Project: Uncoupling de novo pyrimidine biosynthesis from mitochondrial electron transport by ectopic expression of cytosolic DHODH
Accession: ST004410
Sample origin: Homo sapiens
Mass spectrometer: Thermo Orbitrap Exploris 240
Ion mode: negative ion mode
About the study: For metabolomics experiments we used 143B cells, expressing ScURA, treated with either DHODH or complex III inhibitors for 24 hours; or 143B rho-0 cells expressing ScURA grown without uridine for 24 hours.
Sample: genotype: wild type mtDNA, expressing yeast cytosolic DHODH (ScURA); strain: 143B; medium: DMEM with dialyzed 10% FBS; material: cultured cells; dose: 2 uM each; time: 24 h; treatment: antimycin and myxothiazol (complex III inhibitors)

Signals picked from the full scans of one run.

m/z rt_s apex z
325.184 1339 2.2e5 -
204.913 1340 1.8e5 -
281.249 1341 2.2e5 -
87.045 1341 2.1e5 -
311.169 1342 1.7e5 -
253.217 1342 1.6e5 -
227.202 1343 3.4e5 -
115.040 1344 2.3e5 -
297.243 1344 1.8e5 -
80.012 1344 1.4e5 -
166.054 1345 1.6e6 -
61.007 1345 1.8e5 -
165.041 1346 2.0e5 -
163.062 1347 4.1e5 -
140.978 1348 1.9e5 -
60.986 1349 6.1e5 -
205.160 1349 2.3e5 -
115.076 1349 1.6e5 -
117.019 1350 2.0e5 -
128.997 1350 1.8e5 -
60.009 1351 2.1e5 -
257.240 1351 1.8e5 -
294.904 1353 2.0e5 -
87.009 1353 1.8e5 -
269.249 1354 1.5e5 -
253.217 1357 1.9e5 -
60.987 1359 6.8e5 -
290.029 1359 1.9e5 -
226.864 1360 5.2e5 -
235.121 1360 2.3e5 -
101.024 1360 1.7e5 -
184.961 1361 2.6e5 -
205.160 1361 1.9e5 -
89.043 1364 2.1e5 -
206.950 1365 2.2e5 -
244.906 1367 1.9e5 -
87.009 1368 2.5e5 -
297.243 1369 1.4e5 -
131.071 1369 1.4e5 -
235.121 1370 2.2e5 -
60.987 1371 6.6e5 -
257.240 1371 1.5e5 -
167.058 1371 1.4e5 -
60.995 1372 8.8e5 -
178.903 1372 1.8e5 -
60.999 1375 6.9e5 -
60.996 1375 6.6e5 -
166.054 1378 1.6e6 -
